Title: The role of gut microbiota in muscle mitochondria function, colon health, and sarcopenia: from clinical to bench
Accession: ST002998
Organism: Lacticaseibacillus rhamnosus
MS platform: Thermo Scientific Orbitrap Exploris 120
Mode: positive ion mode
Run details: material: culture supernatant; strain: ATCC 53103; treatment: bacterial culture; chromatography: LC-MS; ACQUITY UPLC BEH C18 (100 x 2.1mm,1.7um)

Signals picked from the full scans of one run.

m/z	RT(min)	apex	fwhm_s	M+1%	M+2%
612.3	4.84	1.2e6	4	42	-
328.2	4.84	8.7e5	5	-	-
292.2	4.84	5.5e5	6	-	-
112.1	4.84	4.9e5	7	-	-
239.1	4.86	6.7e5	7	-	-
448.6	4.86	5.2e5	5	-	-
252.1	4.87	2.5e6	5	15	-
448.2	4.87	8.1e5	4	-	-
870.7	4.87	6.4e5	3	37	-
871.0	4.87	5.7e5	2	-	-
870.4	4.87	5.1e5	5	47	-
84.1	4.88	4.0e6	4	6	-
462.6	4.88	6.7e5	2	-	-
453.2	4.88	5.1e5	3	-	-
726.9	4.88	5.0e5	3	-	-
335.1	4.88	4.9e5	4	-	-
344.2	4.89	3.1e6	5	-	-
314.2	4.89	1.3e6	5	-	-
129.1	4.89	1.3e6	4	-	-
491.8	4.89	1.3e6	5	22	-
492.3	4.89	7.7e5	8	-	-
363.2	4.89	7.7e5	3	-	-
468.2	4.89	6.7e5	3	-	-
409.5	4.90	1.2e6	3	-	-
374.2	4.90	1.2e6	4	26	-
467.9	4.90	8.1e5	3	-	-
409.9	4.91	5.9e5	3	-	-
169.1	4.91	5.8e5	7	-	-
497.6	4.92	1.2e6	4	-	-
399.2	4.92	1.1e6	3	-	-
497.9	4.92	1.1e6	3	-	-
830.9	4.93	1.6e6	3	-	-
165.6	4.93	1.5e6	5	-	-
830.6	4.93	1.4e6	3	-	-
831.1	4.93	9.8e5	3	-	-
830.4	4.93	9.3e5	3	-	-
834.9	4.94	4.1e6	3	-	-
838.6	4.94	3.9e6	3	28	9
838.9	4.94	3.8e6	3	-	-
834.6	4.94	3.8e6	3	37	-
838.4	4.94	2.5e6	3	43	15
834.4	4.94	2.4e6	3	59	-
835.1	4.94	2.3e6	3	-	-
302.2	4.94	9.4e5	5	-	-
377.2	4.94	8.3e5	5	-	-
875.4	4.94	6.5e5	3	21	-
434.2	4.94	5.5e5	5	-	-
844.1	4.94	5.3e5	2	-	-
875.1	4.94	5.1e5	4	27	-
839.1	4.96	2.3e6	3	15	-
879.4	4.96	4.8e5	4	-	-
379.2	4.97	1.3e6	4	20	-
332.2	4.97	5.9e5	4	-	-
161.1	4.99	1.7e6	5	-	-
180.1	4.99	4.8e5	5	-	-
256.2	5.00	1.4e6	3	12	-
511.3	5.00	1.3e6	4	31	-
270.2	5.01	5.5e5	5	-	-
556.3	5.02	6.1e5	5	22	-
414.2	5.02	5.6e5	4	-	-
199.6	5.02	5.2e5	5	-	-
341.2	5.02	5.1e5	6	-	-
207.6	5.03	6.7e5	3	-	-
246.2	5.04	2.5e6	4	-	-
356.7	5.06	4.9e6	3	-	-
517.8	5.06	7.4e5	4	18	-
524.8	5.06	5.0e5	3	41	29
338.2	5.07	8.6e5	21	-	-
179.1	5.08	1.3e6	4	-	-
577.8	5.08	9.4e5	3	19	-
578.3	5.08	5.6e5	3	-	-
277.7	5.09	1.1e6	4	-	-
689.3	5.09	5.2e5	3	-	-
337.2	5.10	6.2e6	24	-	-
393.2	5.10	6.2e5	3	-	-
264.2	5.10	5.9e5	6	-	-
194.1	5.10	5.2e5	35	-	-
830.1	5.10	4.9e5	3	23	-
398.7	5.11	3.3e6	4	-	-
437.7	5.12	4.9e5	4	11	-
369.2	5.13	1.6e6	5	20	-
102.1	5.13	5.2e5	40	-	-
280.1	5.17	1.8e6	22	-	-
235.1	5.17	1.7e6	13	-	-
313.2	5.17	1.5e6	5	-	-
318.1	5.17	9.7e5	24	-	-
286.2	5.17	9.1e5	5	11	-
233.1	5.17	8.8e5	18	-	-
157.6	5.17	8.3e5	5	-	-
247.1	5.17	5.9e5	8	-	-
282.1	5.17	5.6e5	18	-	-
294.2	5.18	4.2e6	22	13	3
276.1	5.18	1.6e6	24	13	-
234.1	5.18	1.5e6	19	-	-
496.8	5.18	1.4e6	5	15	-
328.1	5.18	1.3e6	23	16	-
497.3	5.18	7.0e5	5	-	-
262.1	5.19	9.1e5	22	-	-
156.1	5.22	1.1e6	34	-	-
72.1	5.22	6.0e5	39	-	-
